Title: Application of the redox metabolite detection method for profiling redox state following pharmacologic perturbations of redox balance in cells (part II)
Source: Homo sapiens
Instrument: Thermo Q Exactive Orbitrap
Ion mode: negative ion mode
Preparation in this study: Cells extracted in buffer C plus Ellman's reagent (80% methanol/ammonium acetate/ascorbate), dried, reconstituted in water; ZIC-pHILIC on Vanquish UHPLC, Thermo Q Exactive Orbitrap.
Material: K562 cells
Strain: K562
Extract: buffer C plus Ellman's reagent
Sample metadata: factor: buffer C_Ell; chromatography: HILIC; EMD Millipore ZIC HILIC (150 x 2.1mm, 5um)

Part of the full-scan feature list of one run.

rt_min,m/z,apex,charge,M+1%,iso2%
11.44,282.954,9.0e4,-,-,-
11.44,206.968,8.6e4,-,-,-
11.44,95.980,6.6e4,-,-,-
11.44,580.960,6.1e4,-,-,-
11.46,440.133,3.5e5,1,22,2
11.46,402.012,3.5e5,1,9,-
11.48,219.563,2.3e5,2,21,-
11.48,353.009,1.1e5,1,16,-
11.48,402.922,9.9e4,-,-,-
11.48,135.036,8.0e4,-,-,-
11.48,308.058,6.9e4,-,-,-
11.51,94.981,9.9e5,-,-,-
11.51,241.060,1.8e5,-,-,-
11.51,304.945,1.3e5,-,-,-
11.51,289.068,1.1e5,-,-,-
11.53,321.055,6.8e4,2,47,-
11.55,198.918,1.7e5,-,-,-
11.55,412.883,1.4e5,-,-,-
11.55,434.866,1.1e5,-,-,-
11.55,348.956,7.6e4,-,-,-
11.55,334.880,6.0e4,-,-,-
11.59,149.009,2.9e5,-,-,-
11.59,643.120,2.0e5,1,27,-
11.59,395.024,1.7e5,1,17,-
11.59,158.944,9.9e4,-,-,-
11.59,174.041,7.3e4,-,-,-
11.62,314.906,3.5e5,-,-,-
11.62,146.046,2.8e5,-,-,-
11.62,338.067,1.5e5,-,-,-
11.62,197.977,1.3e5,-,-,-
11.62,230.997,6.3e4,-,-,-
11.66,143.108,7.1e5,-,-,-
11.66,89.025,6.7e5,-,-,-
11.66,216.929,5.5e5,-,-,-
11.66,112.052,2.5e5,-,-,-
11.66,336.888,2.1e5,-,-,-
11.66,367.053,1.9e5,-,-,-
11.66,190.036,1.1e5,-,-,-
11.66,254.914,9.3e4,-,-,-
11.66,456.847,6.2e4,-,-,-
11.68,238.911,6.1e4,-,-,-
11.70,91.022,9.1e5,-,-,-
11.70,147.030,5.8e5,-,-,-
11.70,205.036,1.6e5,-,-,-
11.70,220.900,1.1e5,-,-,-
11.70,201.965,9.6e4,-,-,-
11.70,385.063,7.8e4,-,-,-
11.70,224.916,7.6e4,-,-,-
11.70,136.962,6.6e4,-,-,-
11.70,143.035,6.0e4,-,-,-
11.73,94.981,1.0e6,-,-,-
11.73,199.970,8.8e5,-,-,-
11.73,374.998,6.9e5,1,9,4
11.73,465.983,2.2e5,1,17,-
11.73,260.893,6.3e4,-,-,-
11.75,352.969,1.7e5,-,-,-
11.77,334.958,7.3e5,1,7,4
11.77,377.014,5.3e5,-,-,-
11.77,359.003,4.2e5,1,10,4
11.77,286.934,1.1e5,-,-,-
11.77,244.953,1.0e5,-,-,-
11.77,192.920,6.1e4,-,-,-
11.79,343.008,2.1e5,1,12,-
11.79,236.024,1.8e5,1,15,-
11.79,562.949,1.6e5,1,27,10
11.79,409.100,6.7e4,-,-,-
11.79,384.912,6.5e4,-,-,-
11.81,121.030,1.0e6,-,-,-
11.81,452.083,2.1e5,1,18,-
11.81,148.965,1.1e5,-,-,-
11.81,264.952,1.1e5,-,-,-
11.81,380.544,8.6e4,-,-,-
11.81,151.040,8.1e4,-,-,-
11.83,275.089,9.8e4,-,-,-
11.84,89.024,6.4e5,-,-,-
11.84,588.077,5.9e5,1,20,6
11.84,305.069,4.5e5,2,28,-
11.84,73.030,3.9e5,-,-,-
11.84,633.130,1.8e5,1,25,11
11.84,197.977,1.7e5,-,-,-
11.84,617.155,1.1e5,1,31,-
11.84,293.534,9.8e4,-,-,-
11.84,112.988,9.6e4,-,-,-
11.84,225.538,7.9e4,-,-,-
11.84,731.108,7.1e4,-,-,-
11.84,92.022,7.1e4,-,-,-
11.84,197.999,6.7e4,-,-,-
11.84,709.126,6.4e4,-,-,-
11.84,347.003,6.4e4,-,-,-
11.84,156.943,6.1e4,-,-,-
11.88,179.020,2.5e5,-,-,-
11.88,100.988,8.1e4,-,-,-
11.88,122.968,6.9e4,-,-,-
11.88,177.029,6.0e4,-,-,-
11.91,265.020,2.9e5,1,8,-
11.91,208.947,1.7e5,-,-,-
11.91,200.965,1.3e5,-,-,-
11.91,110.970,1.1e5,-,-,-
11.91,281.015,8.0e4,-,-,-
11.91,328.906,6.8e4,-,-,-
